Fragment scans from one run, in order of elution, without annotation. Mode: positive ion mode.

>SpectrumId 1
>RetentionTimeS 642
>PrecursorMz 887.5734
# m/e|I(rel)
531.235|13
532.240|6
550.257|6
559.239|10
591.258|100
592.265|44
593.267|11
608.263|20
609.269|51
610.274|24
869.567|10
884.627|41
885.631|25
887.576|37
//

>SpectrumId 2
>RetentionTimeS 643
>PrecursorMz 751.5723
# m/e|I(rel)
469.310|3
470.316|1
597.447|1
691.509|1
749.520|1
751.572|100
//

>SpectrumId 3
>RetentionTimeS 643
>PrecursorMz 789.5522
# m/e|I(rel)
261.064|3
279.075|12
280.078|2
297.085|8
353.151|2
617.410|4
674.462|2
677.430|3
678.432|2
729.530|10
730.534|5
786.589|14
787.591|8
789.552|100
//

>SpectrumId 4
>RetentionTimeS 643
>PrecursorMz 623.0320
# m/e|I(rel)
367.272|7
393.964|9
413.972|5
415.968|4
475.990|6
477.984|12
540.004|35
541.022|4
558.016|15
565.462|7
620.514|3
621.436|5
621.517|8
623.031|100
//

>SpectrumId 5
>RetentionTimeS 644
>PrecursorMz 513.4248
# m/e|I(rel)
101.044|1
235.123|1
255.098|1
256.250|2
257.248|1
283.254|2
284.252|1
356.378|3
357.382|1
382.184|1
510.499|1
513.424|100
//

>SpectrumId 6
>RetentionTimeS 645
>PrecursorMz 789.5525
# m/e|I(rel)
233.067|3
261.065|4
279.074|22
280.080|5
297.086|14
353.146|3
617.407|4
618.407|3
677.427|4
729.530|11
730.534|6
786.590|10
787.595|9
789.554|100
//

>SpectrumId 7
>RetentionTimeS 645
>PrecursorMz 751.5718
# m/e|I(rel)
383.356|2
389.290|3
469.311|3
496.348|2
513.426|2
587.467|3
588.471|2
597.447|4
667.529|2
685.529|3
691.488|4
748.559|5
749.602|4
751.571|100
//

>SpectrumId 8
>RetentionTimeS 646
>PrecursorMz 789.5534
# m/e|I(rel)
233.065|3
251.078|4
261.061|4
279.074|28
280.076|4
297.086|21
353.150|4
617.404|4
677.427|5
729.531|12
730.535|6
786.594|5
787.586|4
789.552|100
//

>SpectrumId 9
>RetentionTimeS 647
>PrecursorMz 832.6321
# m/e|I(rel)
339.179|1
341.150|1
404.340|1
513.424|1
523.234|1
541.248|1
630.502|1
663.501|1
689.499|1
695.532|1
829.462|1
829.626|2
830.620|4
832.632|100
//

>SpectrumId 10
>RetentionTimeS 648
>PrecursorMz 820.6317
# m/e|I(rel)
383.360|1
753.547|1
817.604|1
818.610|1
820.632|100
//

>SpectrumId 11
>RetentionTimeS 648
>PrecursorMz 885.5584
# m/e|I(rel)
547.233|8
548.239|5
589.241|3
591.262|10
592.265|4
606.251|7
607.255|37
608.257|19
609.270|8
610.276|4
820.631|26
821.640|13
822.644|4
885.557|100
//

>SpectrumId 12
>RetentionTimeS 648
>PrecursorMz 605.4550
# m/e|I(rel)
221.068|3
281.037|3
285.001|3
299.046|3
321.174|11
322.176|4
327.217|12
337.260|3
348.276|5
350.240|3
355.061|8
489.053|4
603.492|12
605.455|100
//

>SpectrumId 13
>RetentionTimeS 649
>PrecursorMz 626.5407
# m/e|I(rel)
84.999|12
145.079|2
297.195|6
311.212|6
312.211|3
367.273|8
368.273|3
369.232|7
370.292|2
623.032|16
623.514|14
624.034|5
624.519|31
626.541|100
//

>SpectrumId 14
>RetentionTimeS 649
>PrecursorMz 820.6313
# m/e|I(rel)
496.321|1
753.554|1
754.564|1
817.621|1
818.597|1
820.632|100
//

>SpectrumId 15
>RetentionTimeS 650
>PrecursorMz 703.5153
# m/e|I(rel)
286.132|2
304.142|1
322.156|2
350.153|1
434.284|2
462.282|2
479.257|4
480.262|1
591.387|16
592.394|6
593.394|1
700.559|1
701.550|2
703.514|100
//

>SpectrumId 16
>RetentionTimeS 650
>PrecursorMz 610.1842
# m/e|I(rel)
149.023|19
167.034|11
221.069|20
239.080|37
266.986|15
281.038|13
284.997|33
299.050|35
300.053|11
355.061|100
356.062|34
357.060|20
400.978|12
418.989|11
//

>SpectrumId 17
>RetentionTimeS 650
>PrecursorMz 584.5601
# m/e|I(rel)
264.254|63
265.256|20
266.273|22
282.267|87
283.269|15
284.282|39
300.278|78
301.284|22
308.282|17
318.291|41
548.539|17
566.551|100
567.553|37
582.457|15
//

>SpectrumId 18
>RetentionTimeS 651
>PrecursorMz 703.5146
# m/e|I(rel)
286.133|1
304.145|1
322.158|1
350.151|1
367.128|1
462.277|1
479.259|4
480.264|1
591.387|16
592.391|6
593.394|1
700.558|1
701.566|1
703.515|100
//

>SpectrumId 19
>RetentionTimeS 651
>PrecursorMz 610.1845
# m/e|I(rel)
149.023|13
167.036|10
221.068|19
239.081|35
266.986|13
281.039|13
284.997|28
285.998|9
299.050|33
355.062|100
356.062|35
357.059|19
400.978|10
418.989|12
//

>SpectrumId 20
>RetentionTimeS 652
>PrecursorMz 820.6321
# m/e|I(rel)
128.118|1
181.030|1
216.905|1
258.132|1
302.124|1
348.137|2
383.360|1
404.196|1
518.391|1
586.519|4
817.609|1
818.604|2
818.685|2
820.632|100
//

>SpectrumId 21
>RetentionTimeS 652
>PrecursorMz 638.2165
# m/e|I(rel)
99.016|66
107.055|41
112.050|42
135.093|34
195.162|34
295.176|46
356.393|34
372.251|36
635.115|52
635.507|100
636.109|59
636.472|47
636.517|80
636.714|64
//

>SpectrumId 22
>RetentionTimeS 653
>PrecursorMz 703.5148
# m/e|I(rel)
286.134|1
304.145|1
322.154|1
350.150|2
367.129|1
461.251|1
462.278|1
479.259|4
480.262|1
591.386|17
592.391|6
593.396|1
701.577|1
703.514|100
//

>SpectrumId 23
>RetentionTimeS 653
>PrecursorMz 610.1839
# m/e|I(rel)
149.023|15
167.036|13
221.069|20
239.081|40
266.986|14
281.039|12
284.998|39
285.998|10
299.050|37
355.061|100
356.063|36
357.059|19
415.033|11
418.989|13
//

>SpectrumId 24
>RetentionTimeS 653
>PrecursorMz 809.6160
# m/e|I(rel)
527.357|2
528.357|1
806.630|1
807.619|1
809.615|100
//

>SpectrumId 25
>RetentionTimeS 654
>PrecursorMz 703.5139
# m/e|I(rel)
416.259|1
461.243|1
479.255|4
480.259|1
535.321|1
591.387|17
592.389|6
593.395|1
647.455|1
700.493|1
700.548|1
701.534|1
701.581|2
703.513|100
//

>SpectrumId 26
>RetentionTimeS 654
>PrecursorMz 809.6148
# m/e|I(rel)
527.357|1
583.249|1
806.608|1
806.668|1
807.620|1
809.615|100
//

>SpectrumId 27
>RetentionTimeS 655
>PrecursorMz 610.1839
# m/e|I(rel)
149.023|14
167.034|12
221.069|34
239.081|28
266.986|21
281.036|10
284.997|46
299.051|18
355.061|100
356.060|28
357.060|21
400.980|11
418.991|12
608.666|35
//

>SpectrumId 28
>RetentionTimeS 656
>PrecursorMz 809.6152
# m/e|I(rel)
90.949|1
226.940|1
257.133|1
307.068|1
433.921|1
527.354|2
555.206|1
583.241|1
584.269|1
670.566|1
806.598|1
807.591|2
807.705|1
809.614|100
//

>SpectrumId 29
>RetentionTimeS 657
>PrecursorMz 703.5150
# m/e|I(rel)
352.256|10
399.285|6
416.256|28
417.261|8
495.263|12
551.328|8
591.390|14
592.393|7
607.384|6
663.461|6
700.547|11
701.480|10
701.572|33
703.515|100
//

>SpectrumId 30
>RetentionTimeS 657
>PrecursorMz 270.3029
# m/e|I(rel)
102.100|4
119.057|4
145.074|2
184.188|6
186.203|25
187.205|5
197.114|3
201.153|3
226.235|11
227.245|5
268.251|4
270.303|100
//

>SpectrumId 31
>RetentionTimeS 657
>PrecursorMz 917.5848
# m/e|I(rel)
503.242|13
552.271|15
565.242|15
579.260|39
580.265|20
606.248|11
607.253|32
608.258|12
639.282|66
640.285|28
799.557|10
885.557|49
886.561|33
917.584|100
//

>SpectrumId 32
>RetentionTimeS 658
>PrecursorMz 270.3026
# m/e|I(rel)
102.099|3
105.047|3
107.022|3
186.203|27
187.208|5
226.235|9
270.303|100
//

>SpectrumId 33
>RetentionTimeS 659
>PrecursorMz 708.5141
# m/e|I(rel)
439.197|15
495.263|74
496.265|25
551.327|88
552.331|33
553.333|7
607.390|100
608.394|42
609.399|11
663.454|84
664.459|34
665.461|8
705.525|4
708.510|4
//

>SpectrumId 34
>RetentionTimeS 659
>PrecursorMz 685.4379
# m/e|I(rel)
685.437|100
//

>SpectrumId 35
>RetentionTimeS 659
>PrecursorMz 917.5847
# m/e|I(rel)
503.240|8
552.272|14
565.244|14
579.259|44
580.264|21
607.255|31
608.258|12
639.282|74
640.286|32
799.560|8
885.559|40
886.560|29
887.564|10
917.584|100
//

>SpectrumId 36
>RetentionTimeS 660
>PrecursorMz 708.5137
# m/e|I(rel)
439.199|13
440.206|4
495.263|78
496.266|24
497.270|3
551.327|97
552.330|35
553.333|7
607.391|100
608.394|43
609.398|9
663.454|84
664.458|39
665.463|12
//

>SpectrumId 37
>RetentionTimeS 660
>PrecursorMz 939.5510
# m/e|I(rel)
543.221|7
555.186|11
574.246|8
601.230|100
602.231|59
603.231|25
604.230|7
629.223|37
630.228|18
631.230|9
660.243|14
661.250|21
662.248|8
939.557|9
//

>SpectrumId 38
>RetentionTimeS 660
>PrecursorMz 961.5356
# m/e|I(rel)
579.222|47
580.224|20
581.221|12
623.212|100
624.217|43
625.209|18
651.206|53
652.206|22
653.210|12
682.225|76
683.229|39
684.235|15
685.227|6
961.542|8
//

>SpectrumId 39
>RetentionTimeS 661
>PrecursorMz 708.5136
# m/e|I(rel)
439.199|14
440.202|4
495.263|81
496.266|26
497.269|4
551.327|100
552.331|36
553.335|7
607.391|96
608.395|42
609.396|7
663.455|78
664.458|37
665.463|9
//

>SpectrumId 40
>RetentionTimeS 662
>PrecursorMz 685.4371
# m/e|I(rel)
685.437|100
//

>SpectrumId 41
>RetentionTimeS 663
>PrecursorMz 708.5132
# m/e|I(rel)
439.199|15
440.201|4
495.262|85
496.266|26
497.269|4
551.326|100
552.331|36
553.334|8
607.391|93
608.394|36
609.398|7
663.454|67
664.457|33
665.459|8
//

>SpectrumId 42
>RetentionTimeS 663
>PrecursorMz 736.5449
# m/e|I(rel)
74.066|100
149.112|6
226.938|9
551.318|7
597.482|12
607.398|8
663.453|9
669.542|79
670.554|28
671.537|5
715.592|5
733.560|11
734.596|6
736.551|16
//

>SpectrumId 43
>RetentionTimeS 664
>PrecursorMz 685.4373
# m/e|I(rel)
683.542|1
685.437|100
//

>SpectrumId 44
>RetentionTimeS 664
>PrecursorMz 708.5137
# m/e|I(rel)
439.198|18
440.203|5
495.263|92
496.267|24
551.327|100
552.330|36
553.332|6
607.391|95
608.395|42
609.398|7
639.495|4
663.455|88
664.458|41
665.459|9
//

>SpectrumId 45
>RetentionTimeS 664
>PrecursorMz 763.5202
# m/e|I(rel)
97.050|3
101.043|100
102.043|5
102.100|25
159.092|3
697.553|3
761.594|10
763.515|3
//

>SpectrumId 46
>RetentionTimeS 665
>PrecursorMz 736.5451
# m/e|I(rel)
74.066|28
158.942|7
370.347|6
480.351|6
597.481|6
600.537|10
601.537|19
667.535|6
669.543|100
670.542|40
672.553|6
733.569|9
734.565|7
736.546|15
//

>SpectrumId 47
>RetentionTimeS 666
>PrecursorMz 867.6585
# m/e|I(rel)
226.937|1
371.092|1
390.196|1
591.258|3
592.263|2
593.281|1
811.477|1
865.623|1
867.658|100
//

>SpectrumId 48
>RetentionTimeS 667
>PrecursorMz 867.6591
# m/e|I(rel)
90.949|1
227.089|1
340.186|1
585.402|1
591.261|1
593.523|1
767.550|1
799.579|1
800.579|1
811.465|1
865.645|1
867.658|100
//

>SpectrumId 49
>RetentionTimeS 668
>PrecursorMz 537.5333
# m/e|I(rel)
281.283|16
282.267|100
283.270|20
299.295|17
300.300|3
537.530|4
//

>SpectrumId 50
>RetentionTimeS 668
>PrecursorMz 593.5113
# m/e|I(rel)
123.018|2
282.265|1
309.314|3
310.301|17
311.303|5
327.327|4
337.262|43
338.264|15
344.339|1
356.378|2
590.473|3
591.400|2
591.491|3
593.512|100
//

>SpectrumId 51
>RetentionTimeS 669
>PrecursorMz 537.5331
# m/e|I(rel)
281.283|20
282.267|100
283.271|22
299.295|18
300.302|5
//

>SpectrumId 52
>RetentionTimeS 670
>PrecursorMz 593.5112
# m/e|I(rel)
209.064|3
210.093|2
309.311|2
310.300|17
311.301|5
327.322|3
337.263|47
338.264|14
344.341|2
356.386|3
590.494|2
591.459|2
591.492|3
593.510|100
//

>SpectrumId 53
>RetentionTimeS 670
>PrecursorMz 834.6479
# m/e|I(rel)
834.506|1
834.648|100
//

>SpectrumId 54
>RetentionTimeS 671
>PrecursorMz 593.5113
# m/e|I(rel)
121.038|2
210.093|12
224.114|2
309.316|2
310.302|12
311.299|4
327.326|6
337.262|51
338.269|9
339.271|2
356.384|3
591.371|3
591.492|2
593.512|100
//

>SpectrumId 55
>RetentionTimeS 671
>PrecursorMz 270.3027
# m/e|I(rel)
97.076|2
114.952|2
184.187|2
186.203|22
187.205|5
226.237|14
227.242|4
230.127|2
268.245|2
270.303|100
//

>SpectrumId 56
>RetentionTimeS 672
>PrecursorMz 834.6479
# m/e|I(rel)
834.648|100
//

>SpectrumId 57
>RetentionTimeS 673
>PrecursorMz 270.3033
# m/e|I(rel)
97.071|2
102.101|7
118.043|2
133.079|2
147.093|3
184.186|4
186.203|38
187.203|2
226.237|14
227.239|5
254.230|3
270.303|100
//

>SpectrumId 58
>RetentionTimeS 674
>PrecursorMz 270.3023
# m/e|I(rel)
102.101|2
186.202|23
187.204|5
188.097|2
204.042|3
211.130|2
226.238|12
227.241|4
230.119|2
254.232|2
268.247|4
270.303|100
//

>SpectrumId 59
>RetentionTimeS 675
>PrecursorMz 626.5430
# m/e|I(rel)
84.999|7
99.017|4
144.080|3
223.079|2
261.097|4
297.203|2
300.224|3
311.214|4
565.453|3
566.472|2
623.028|15
624.038|9
624.515|10
626.548|100
//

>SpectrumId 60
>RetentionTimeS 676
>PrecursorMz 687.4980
# m/e|I(rel)
279.108|95
280.112|10
685.437|78
685.513|6
685.561|4
687.497|100
//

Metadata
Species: Sarcophyton glaucum
Instrument: maXis
Extract: dichloromethane-methanol (1:1)
Material: soft coral, dried
Method: C18 reverse phase, ESI positive, maXis
Setting: marine, 5-30 m depth
Title: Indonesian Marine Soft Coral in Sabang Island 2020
